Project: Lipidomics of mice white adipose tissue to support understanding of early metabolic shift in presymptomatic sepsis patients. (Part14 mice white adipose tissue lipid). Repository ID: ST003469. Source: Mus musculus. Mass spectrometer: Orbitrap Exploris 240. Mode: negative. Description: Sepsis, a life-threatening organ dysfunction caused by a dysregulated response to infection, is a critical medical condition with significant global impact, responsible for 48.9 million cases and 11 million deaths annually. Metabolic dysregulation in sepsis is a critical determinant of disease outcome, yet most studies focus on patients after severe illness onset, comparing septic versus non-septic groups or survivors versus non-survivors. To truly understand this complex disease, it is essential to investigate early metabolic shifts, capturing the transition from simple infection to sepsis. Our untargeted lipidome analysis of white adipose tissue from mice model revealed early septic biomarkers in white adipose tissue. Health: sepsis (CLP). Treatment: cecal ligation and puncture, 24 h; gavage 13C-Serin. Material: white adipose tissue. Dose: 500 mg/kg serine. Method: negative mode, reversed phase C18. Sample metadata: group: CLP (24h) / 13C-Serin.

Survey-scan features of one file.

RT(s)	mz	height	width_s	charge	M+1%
801	760.346	3.5e5	3	1	40
801	205.840	2.9e5	8	-	-
801	207.837	2.8e5	9	-	-
801	255.822	1.6e5	7	-	-
801	872.682	1.5e5	3	-	-
801	770.373	1.4e5	3	-	-
802	221.842	3.1e5	10	-	-
802	749.382	2.4e5	3	-	-
802	747.386	1.9e5	3	-	-
802	816.612	1.6e5	8	-	-
802	734.329	1.6e5	2	-	-
802	736.327	1.4e5	3	-	-
803	896.637	2.7e5	5	1	50
803	906.634	1.8e5	3	1	77
803	688.588	1.8e5	7	1	46
803	1237.144	1.6e5	6	-	-
804	1162.219	5.5e5	3	1	82
804	626.547	5.2e5	5	1	46
804	863.642	5.0e5	5	1	72
804	1161.219	4.4e5	4	-	-
804	599.529	3.2e5	5	1	44
804	1063.137	1.9e5	5	1	75
804	492.361	1.8e5	21	-	-
804	958.644	1.8e5	4	1	58
804	629.547	1.7e5	4	-	-
804	1153.188	1.7e5	4	-	-
804	925.631	1.6e5	4	-	-
804	1098.204	1.4e5	7	-	-
804	999.614	1.3e5	5	-	-
804	1139.602	1.3e5	5	-	-
805	612.557	7.0e5	4	1	36
805	1016.197	5.8e5	8	1	48
805	935.112	5.8e5	5	1	81
805	1009.644	5.5e5	5	1	55
805	680.544	4.7e5	3	-	-
805	1003.628	4.5e5	4	1	45
805	931.628	3.5e5	4	1	40
805	1139.153	3.4e5	5	1	96
805	1071.615	3.4e5	4	1	49
805	602.528	3.1e5	3	1	28
805	890.660	3.0e5	4	-	-
805	1229.207	2.5e5	4	1	117
805	914.608	2.0e5	5	-	-
805	860.596	1.6e5	5	1	63
805	994.569	1.5e5	3	-	-
805	1224.182	1.5e5	4	-	-
805	1077.631	1.5e5	5	1	65
805	522.195	1.4e5	15	-	-
805	957.632	1.4e5	4	-	-
805	792.611	6.0e5	5	1	58
805	938.609	2.1e5	5	2	93
805	953.125	1.9e5	4	1	92
805	972.585	1.7e5	5	1	71
805	1061.138	1.7e5	5	1	94
806	1178.179	7.9e5	25	1	68
806	794.613	6.8e5	4	1	57
806	802.575	5.7e5	4	1	55
806	716.596	4.6e5	4	1	58
806	843.660	3.6e5	5	-	-
806	915.644	2.7e5	5	1	65
806	743.615	2.1e5	4	-	-
806	914.549	1.6e5	4	1	49
806	1221.184	1.5e5	5	-	-
807	846.562	4.2e5	5	1	47
807	654.568	3.2e5	4	-	-
807	720.614	2.5e5	3	1	53
807	1019.220	1.9e5	3	1	88
807	868.606	1.5e5	6	-	-
807	995.259	4.7e5	3	1	77
807	808.586	1.9e5	5	1	56
807	715.533	1.3e5	4	1	65
808	786.361	3.0e5	5	1	52
808	910.654	2.0e5	5	-	-
809	681.473	3.3e5	4	-	-
809	696.340	2.6e5	4	-	-
809	613.485	4.6e5	3	-	-
809	688.308	3.6e5	4	1	28
809	776.602	3.0e5	3	1	58
809	685.448	2.6e5	3	1	37
809	766.575	1.4e5	5	-	-
809	759.574	1.4e5	3	-	-
809	209.834	1.4e5	10	-	-
809	271.921	1.3e5	15	-	-
810	893.155	8.4e5	4	1	83
810	890.638	8.0e5	3	1	58
810	1001.171	7.6e5	3	1	87
810	708.614	6.1e5	4	1	51
810	818.627	5.5e5	7	1	53
810	672.570	4.8e5	3	1	43
810	683.601	4.0e5	5	1	33
810	899.686	3.3e5	4	1	43
810	616.224	2.3e5	10	1	50
810	700.588	2.1e5	3	-	-
810	802.640	1.6e5	3	-	-
810	1102.087	1.5e5	3	-	-
810	607.328	1.4e5	15	-	-
810	725.606	1.4e5	4	-	-
810	1033.183	1.9e5	3	1	62
810	1024.178	1.8e5	2	-	-
810	1110.116	1.7e5	3	1	68
810	1032.187	1.7e5	3	-	-
811	242.943	4.9e5	12	-	-
811	796.587	4.4e5	5	-	-
811	624.557	2.1e5	4	1	34
811	446.905	1.9e5	8	-	-
811	1102.180	1.5e5	7	-	-
812	248.960	7.6e5	9	-	-
812	702.544	7.3e5	4	1	45
812	696.614	4.3e5	5	1	43
812	785.617	2.1e5	3	-	-
812	864.577	1.7e5	5	1	68
812	813.581	1.5e5	3	-	-
812	1250.299	1.4e5	8	1	89
812	316.948	1.4e5	7	-	-
812	372.901	1.3e5	10	-	-
812	1265.228	1.3e5	4	-	-
812	839.661	7.7e5	4	1	50
812	744.139	6.5e5	4	1	67
812	738.625	5.4e5	6	1	56
812	461.116	2.4e5	5	-	-
812	941.205	2.2e5	4	1	89
812	834.189	2.2e5	3	-	-
812	226.966	2.1e5	9	-	-
812	764.601	2.1e5	3	-	-
812	686.585	2.0e5	3	-	-
812	829.632	1.9e5	3	-	-
812	1025.248	1.9e5	7	-	-
812	239.903	1.7e5	10	-	-
812	780.403	1.6e5	3	1	57
812	1266.229	1.6e5	3	1	118
812	868.643	1.4e5	3	-	-
812	508.875	1.4e5	7	-	-
812	462.116	1.3e5	5	-	-
813	593.122	9.6e5	4	1	49
813	743.139	8.4e5	4	-	-
813	780.593	6.3e5	4	1	49
813	1019.222	5.6e5	4	1	79
813	689.518	5.1e5	5	1	43
813	608.562	4.6e5	4	-	-
813	757.505	4.3e5	3	1	34
813	743.455	4.1e5	3	-	-
813	639.502	4.0e5	5	1	51
813	764.340	3.8e5	5	1	50
813	714.326	3.6e5	4	-	-
813	728.596	3.3e5	4	1	68
813	707.487	3.0e5	4	1	43
813	806.613	2.8e5	7	1	63
813	797.591	2.8e5	7	1	40
813	378.918	2.6e5	10	-	-
813	795.420	2.5e5	3	-	-
813	667.544	2.3e5	3	-	-
813	833.190	2.3e5	3	-	-
813	753.484	2.1e5	3	1	66
813	205.988	1.9e5	21	-	-
813	835.188	1.9e5	3	-	-
813	797.417	1.9e5	3	-	-
813	1023.219	1.7e5	3	-	-
813	745.453	1.5e5	3	-	-
813	1027.249	1.4e5	13	-	-
813	257.819	1.4e5	10	-	-
813	346.881	1.3e5	8	-	-
813	820.631	1.3e5	9	-	-
814	634.577	9.7e5	3	1	49
814	770.374	8.7e5	5	1	43
814	769.471	7.4e5	4	1	52
814	720.359	6.1e5	5	1	46
814	779.500	5.5e5	3	1	47
814	761.480	4.6e5	4	1	32
814	693.559	4.5e5	3	1	41
814	733.426	4.5e5	3	1	47
814	711.463	3.9e5	5	1	42
814	215.868	3.6e5	9	-	-
814	712.609	3.5e5	5	1	58
814	752.640	3.4e5	3	-	-
814	310.931	3.0e5	10	-	-
814	794.561	2.8e5	3	1	41
814	225.897	2.4e5	11	-	-
814	217.865	2.4e5	10	-	-
814	440.889	2.4e5	8	-	-
814	702.580	2.2e5	3	1	34
814	297.153	2.2e5	50	-	-
814	719.596	2.1e5	3	-	-
814	229.874	1.7e5	20	-	-
814	742.612	1.6e5	3	-	-
814	884.638	1.6e5	3	-	-
814	371.901	1.4e5	16	-	-
814	439.888	1.3e5	8	-	-
814	493.111	1.3e5	5	-	-
814	576.863	1.3e5	8	-	-
814	421.226	5.1e5	3	1	21
814	491.359	4.9e5	23	-	-
814	207.837	3.7e5	9	-	-
814	205.840	3.7e5	9	-	-
814	239.949	3.4e5	21	-	-
814	786.360	3.2e5	3	-	-
814	949.163	3.0e5	3	1	59
814	858.517	2.7e5	4	-	-
814	926.504	2.7e5	3	-	-
814	261.892	2.5e5	10	-	-
814	229.921	2.5e5	3	-	-
814	231.917	2.3e5	9	-	-
814	263.889	2.0e5	9	-	-
814	762.586	1.8e5	3	1	67
814	255.822	1.7e5	9	-	-
814	626.252	1.6e5	19	-	-
814	326.188	1.4e5	7	-	-
814	724.606	1.4e5	3	-	-
815	1128.175	8.1e5	3	-	-
815	758.570	6.2e5	4	1	61
815	219.845	6.0e5	10	-	-
815	1118.143	5.8e5	3	1	99
815	1080.188	5.6e5	3	1	91
815	1121.142	5.3e5	2	-	-
815	1109.249	5.0e5	3	-	-
815	864.534	4.5e5	4	1	39
815	694.598	3.2e5	6	-	-
815	1123.141	3.1e5	3	-	-
815	814.640	2.5e5	3	-	-
815	786.518	2.5e5	3	-	-
815	684.570	2.3e5	3	-	-
815	1248.309	1.9e5	9	1	89
815	921.149	1.7e5	4	-	-
815	308.908	1.7e5	10	-	-
815	725.606	1.5e5	3	-	-
815	581.526	1.4e5	16	-	-
816	934.653	2.0e5	4	-	-
816	804.586	2.5e5	5	-	-
816	1287.273	2.4e5	4	1	115
816	846.673	2.1e5	4	-	-
816	1186.265	2.1e5	4	-	-
817	203.074	5.5e5	5	-	-
817	1199.287	5.0e5	4	-	-
817	1299.169	5.0e5	5	1	78
817	1314.158	3.7e5	4	1	81
817	201.071	3.5e5	3	-	-
817	1061.637	3.2e5	4	1	55
817	1222.182	2.2e5	4	-	-
817	1298.169	2.1e5	5	-	-
817	1313.159	2.0e5	4	-	-
817	1070.585	1.9e5	5	-	-
817	1071.168	1.8e5	8	-	-
817	1031.158	1.8e5	7	-	-
817	227.495	1.7e5	6	-	-
818	993.648	7.8e5	5	1	56
818	987.633	6.3e5	5	1	60
818	1200.287	6.1e5	4	1	93
818	822.601	4.9e5	4	1	43
818	1229.207	3.7e5	6	1	99
818	878.215	3.7e5	3	1	77
818	1055.619	3.6e5	5	1	66
818	943.665	3.4e5	2	-	-
818	909.637	2.3e5	5	-	-
818	1123.608	2.1e5	5	-	-
818	858.734	2.0e5	4	-	-
818	935.657	2.0e5	4	-	-
818	227.492	1.9e5	8	-	-
818	655.160	1.3e5	5	-	-
818	874.665	4.9e5	6	-	-
818	915.633	4.3e5	5	1	41
818	1322.188	3.7e5	3	1	114
818	918.624	3.3e5	4	-	-
818	877.214	3.2e5	5	-	-
818	1180.176	3.0e5	13	1	57
818	942.647	2.2e5	5	-	-
818	983.618	1.5e5	5	-	-
819	847.646	7.3e5	6	1	73
819	1175.182	7.2e5	7	-	-
819	1002.596	3.2e5	5	1	64
820	872.682	8.7e5	5	-	-
820	1029.159	7.9e5	5	1	51
820	805.515	5.6e5	4	1	66
820	905.227	4.2e5	4	1	77
820	862.184	2.4e5	3	1	83
820	1097.201	2.3e5	10	1	106
820	861.185	2.1e5	3	-	-
820	940.668	1.8e5	5	-	-
820	691.533	1.4e5	5	-	-
820	1029.605	1.3e5	5	-	-
820	899.646	9.0e5	5	1	67
820	795.486	4.9e5	5	1	55
820	967.634	3.5e5	4	-	-
820	821.631	3.3e5	4	1	44
820	1099.194	3.2e5	7	1	88
820	961.617	2.0e5	4	-	-
820	719.575	1.8e5	5	-	-
821	902.609	2.6e5	5	1	72
821	657.512	2.3e5	3	1	46
821	748.572	1.8e5	4	-	-
821	670.554	1.6e5	3	1	47
821	787.456	1.4e5	5	-	-
822	754.575	8.7e5	5	1	47
822	726.625	6.8e5	4	1	47
822	870.667	6.5e5	4	1	58
822	1159.237	6.4e5	4	1	105
822	728.340	4.4e5	3	-	-
822	794.612	4.0e5	3	1	44
822	729.473	3.8e5	4	1	40
822	738.371	3.7e5	3	-	-
822	730.338	3.5e5	3	1	60
822	740.368	3.0e5	3	-	-
822	1228.225	2.5e5	3	1	103
822	1227.225	1.7e5	3	-	-
822	725.499	1.6e5	3	-	-
822	661.557	1.4e5	3	-	-
822	870.621	3.3e5	5	1	63
822	1277.100	3.2e5	7	-	-
822	748.610	2.5e5	4	1	57
822	716.597	2.5e5	3	1	72
822	695.541	1.6e5	3	-	-
822	816.597	1.5e5	3	-	-
822	738.581	1.4e5	3	-	-
822	743.615	1.3e5	3	-	-
822	938.657	1.3e5	3	-	-
823	912.639	5.3e5	4	1	62
823	1278.101	4.7e5	6	1	102
823	210.950	2.8e5	16	-	-
823	928.624	2.5e5	6	1	64
823	955.671	2.5e5	4	1	42
823	798.644	1.8e5	4	1	40
823	897.563	1.5e5	3	-	-
823	837.627	1.4e5	5	-	-
823	980.627	1.3e5	3	1	52
824	954.641	3.4e5	5	-	-
824	883.690	1.3e5	4	-	-
824	781.593	1.3e5	6	-	-
824	844.606	9.3e5	6	1	51
824	732.614	1.9e5	7	-	-
824	755.488	1.8e5	4	-	-
824	751.515	1.4e5	3	-	-
825	936.669	3.8e5	5	1	61
825	754.357	3.3e5	4	1	47
825	764.386	2.1e5	4	1	43
825	684.608	1.9e5	10	1	38
825	683.528	1.7e5	3	1	49
825	1207.060	1.5e5	5	1	72
826	861.675	7.6e5	4	1	61
826	740.640	2.7e5	4	1	45
826	846.606	2.6e5	5	1	57
826	929.657	1.8e5	4	1	47
827	1029.159	5.4e5	3	1	42
827	668.583	2.6e5	4	1	38
827	941.205	2.3e5	4	1	79
827	978.640	1.5e5	5	1	50
827	1019.221	5.9e5	4	1	96
827	875.686	2.9e5	4	-	-
827	903.716	2.8e5	5	1	69
827	256.955	2.3e5	17	-	-
827	521.083	2.0e5	4	1	53
827	709.542	1.9e5	3	-	-
827	968.225	1.7e5	3	1	82
827	715.573	1.4e5	4	-	-
827	861.184	1.4e5	4	-	-
827	862.184	1.4e5	3	1	64
828	780.372	6.9e5	4	1	40
828	248.960	6.8e5	15	-	-
828	790.401	3.0e5	4	1	47
828	781.506	2.8e5	4	1	47
828	239.949	2.3e5	16	-	-
828	894.622	1.6e5	5	1	41
828	1163.750	1.5e5	8	1	72
828	257.819	1.4e5	13	-	-
828	616.224	1.4e5	14	1	39
828	878.125	1.3e5	3	1	87
829	1009.706	7.2e5	4	1	68
829	672.570	6.9e5	5	1	61
829	950.164	4.3e5	5	1	83
829	219.845	4.0e5	15	-	-
829	221.842	3.0e5	15	-	-
829	646.554	2.5e5	4	1	36
829	1039.214	2.4e5	7	-	-
829	299.002	1.6e5	27	-	-
829	255.822	1.5e5	10	-	-
829	656.585	4.8e5	3	1	45
829	949.164	4.2e5	5	-	-
829	494.106	3.0e5	14	1	25
829	207.837	2.9e5	14	-	-
829	1040.214	2.8e5	5	1	90
829	687.589	2.4e5	3	-	-
829	231.918	1.3e5	10	-	-
829	761.458	1.3e5	5	1	56
830	724.570	2.6e5	5	1	41
830	871.667	2.3e5	5	1	70
830	753.513	2.0e5	4	1	36
830	736.645	1.5e5	3	-	-
830	861.639	1.4e5	4	-	-
831	638.573	9.2e5	4	1	45
831	727.622	7.7e5	5	1	54
831	664.589	6.1e5	4	1	43
831	732.576	3.6e5	3	1	35
831	628.544	3.1e5	3	1	49
831	492.109	2.7e5	14	-	-
831	681.579	2.1e5	2	-	-
831	654.559	2.0e5	3	-	-
831	789.489	1.7e5	3	-	-
831	1103.255	1.5e5	3	-	-
831	791.487	1.4e5	3	-	-
831	773.458	9.4e5	4	1	51
831	1055.244	9.2e5	3	1	96
831	750.586	8.5e5	7	1	42
831	1235.145	8.1e5	4	-	-
